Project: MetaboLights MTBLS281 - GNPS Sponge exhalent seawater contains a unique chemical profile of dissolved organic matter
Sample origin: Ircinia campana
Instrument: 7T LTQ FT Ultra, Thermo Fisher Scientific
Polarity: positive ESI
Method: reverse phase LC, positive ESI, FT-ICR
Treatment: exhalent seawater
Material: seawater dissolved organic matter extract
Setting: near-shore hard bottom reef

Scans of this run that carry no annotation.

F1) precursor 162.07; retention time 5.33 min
```text
116.075; 3,
117.095; 3,
118.902; 36,
119.945; 100,
134.132; 3,
136.988; 2,
137.935; 3,
144.003; 11,
144.911; 2,
153.136; 3
```

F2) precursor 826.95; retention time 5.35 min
```text
489.283; 14,
548.791; 15,
766.007; 12,
781.264; 14,
790.027; 15,
790.962; 24,
791.792; 13,
808.099; 59,
809.128; 100,
810.094; 13
```

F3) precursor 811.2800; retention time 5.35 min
```text
349.255; 9,
549.332; 13,
634.641; 13,
692.567; 16,
765.695; 9,
775.002; 27,
793.120; 100,
794.165; 24,
795.397; 15,
801.468; 10
```

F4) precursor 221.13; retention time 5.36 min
```text
148.003; 3,
161.039; 4,
175.127; 7,
177.147; 6,
178.178; 4,
179.104; 5,
193.029; 6,
202.184; 5,
203.036; 100,
204.055; 4
```

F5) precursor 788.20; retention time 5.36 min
```text
307.109; 27,
387.458; 22,
587.746; 23,
706.325; 23,
738.466; 52,
744.445; 25,
752.477; 53,
770.328; 100,
771.285; 26,
779.870; 33
```

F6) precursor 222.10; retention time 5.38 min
```text
72.880; 5,
83.934; 3,
101.946; 25,
130.021; 6,
146.956; 2,
147.999; 100,
158.029; 3,
179.998; 6,
203.028; 7,
204.028; 22
```

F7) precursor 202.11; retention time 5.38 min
```text
125.875; 12,
129.929; 14,
142.100; 12,
156.108; 13,
160.138; 12,
169.982; 17,
174.072; 30,
183.998; 100,
184.960; 63,
192.800; 20
```

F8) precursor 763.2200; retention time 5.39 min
```text
342.416; 13,
510.225; 13,
516.440; 25,
525.277; 30,
701.196; 35,
719.243; 14,
741.074; 23,
744.770; 34,
745.319; 100,
746.125; 39
```

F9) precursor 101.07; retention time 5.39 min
```text
55.924; 6,
56.917; 1,
67.922; 4,
72.005; 8,
72.910; 36,
82.920; 100,
84.010; 35,
86.005; 12
```

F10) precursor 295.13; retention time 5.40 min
```text
230.180; 9,
233.221; 7,
234.208; 7,
249.054; 12,
251.124; 13,
259.009; 8,
263.203; 6,
276.124; 33,
277.091; 100,
278.068; 23
```

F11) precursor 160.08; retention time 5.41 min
```text
89.915; 3,
98.046; 18,
99.940; 3,
114.053; 8,
115.839; 3,
118.107; 4,
127.950; 5,
132.006; 5,
142.022; 100,
143.009; 7
```

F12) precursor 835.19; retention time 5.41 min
```text
360.796; 11,
581.901; 9,
582.501; 12,
643.407; 16,
753.293; 15,
800.070; 25,
811.824; 44,
816.076; 29,
817.065; 100,
818.020; 18
```

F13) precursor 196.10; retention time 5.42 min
```text
136.043; 11,
137.966; 9,
150.011; 18,
154.017; 33,
154.861; 10,
163.999; 12,
168.091; 14,
177.041; 11,
178.002; 100,
178.998; 26
```

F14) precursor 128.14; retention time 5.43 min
```text
71.947; 11,
73.994; 3,
82.896; 63,
84.926; 2,
86.070; 5,
99.033; 3,
99.884; 7,
100.948; 11,
109.900; 10,
110.982; 100
```

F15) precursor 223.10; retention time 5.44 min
```text
101.945; 27,
148.018; 100,
149.012; 38,
176.982; 17,
178.078; 18,
179.127; 8,
179.995; 12,
204.089; 21,
205.048; 55,
223.102; 24
```

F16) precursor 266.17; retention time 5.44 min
```text
178.141; 5,
204.067; 5,
206.061; 7,
220.112; 14,
222.018; 8,
230.195; 5,
234.092; 7,
238.178; 6,
248.106; 100,
249.155; 14
```

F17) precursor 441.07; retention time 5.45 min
```text
379.101; 8,
395.053; 9,
396.080; 13,
397.030; 9,
404.019; 12,
404.993; 13,
406.031; 6,
422.170; 42,
423.030; 100,
424.062; 24
```

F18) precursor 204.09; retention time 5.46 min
```text
125.958; 33,
130.078; 3,
138.014; 6,
144.026; 4,
162.003; 7,
168.016; 26,
176.127; 7,
185.960; 100,
187.191; 9,
195.239; 5
```

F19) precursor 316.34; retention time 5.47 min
```text
242.182; 8,
254.229; 8,
256.191; 12,
270.023; 17,
271.027; 14,
272.105; 17,
280.061; 11,
288.178; 7,
298.011; 100,
299.067; 37
```

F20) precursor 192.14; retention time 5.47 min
```text
118.915; 11,
136.084; 7,
145.954; 11,
147.072; 9,
150.081; 12,
150.905; 12,
156.144; 8,
164.171; 31,
174.076; 100,
175.074; 54
```

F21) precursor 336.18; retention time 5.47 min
```text
274.163; 10,
275.159; 5,
276.234; 11,
290.159; 11,
291.187; 8,
292.130; 25,
299.884; 4,
308.299; 5,
318.123; 100,
319.032; 25
```

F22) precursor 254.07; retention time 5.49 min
```text
83.936; 11,
101.938; 100,
162.050; 9,
179.937; 44,
194.067; 10,
208.006; 15,
209.143; 8,
235.132; 29,
236.087; 81,
237.047; 14
```

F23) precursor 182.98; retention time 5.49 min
```text
104.929; 3,
123.030; 7,
125.046; 3,
137.008; 6,
140.969; 5,
141.912; 100,
155.037; 6,
164.013; 6,
164.918; 47,
166.095; 12
```

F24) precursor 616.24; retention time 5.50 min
```text
503.166; 6,
555.200; 10,
563.232; 6,
572.037; 20,
580.118; 8,
581.269; 17,
598.155; 100,
599.018; 33,
607.312; 8,
608.302; 9
```

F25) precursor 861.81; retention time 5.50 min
```text
289.913; 21,
335.372; 20,
658.947; 22,
782.232; 31,
817.106; 37,
825.225; 42,
839.158; 23,
839.911; 20,
843.115; 100,
844.361; 56
```

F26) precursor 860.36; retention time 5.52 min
```text
335.753; 16,
464.968; 22,
659.437; 36,
718.231; 18,
765.747; 33,
769.719; 23,
816.480; 20,
823.960; 71,
842.103; 100,
843.028; 34
```

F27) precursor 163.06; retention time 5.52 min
```text
90.946; 5,
106.970; 6,
117.130; 5,
118.959; 7,
119.859; 6,
120.920; 100,
121.896; 24,
135.019; 19,
136.070; 10,
145.010; 18
```

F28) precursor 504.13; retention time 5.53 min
```text
450.949; 10,
458.143; 14,
459.310; 10,
460.172; 18,
468.239; 14,
469.059; 17,
485.269; 28,
486.185; 100,
487.107; 36,
494.850; 8
```

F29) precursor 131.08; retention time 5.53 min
```text
84.920; 67,
86.031; 8,
87.042; 21,
88.042; 5,
88.903; 7,
89.956; 100,
100.950; 24,
102.942; 5,
112.980; 68,
113.932; 90
```

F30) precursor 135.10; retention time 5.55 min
```text
72.947; 47,
88.893; 100,
90.989; 1,
116.971; 59
```
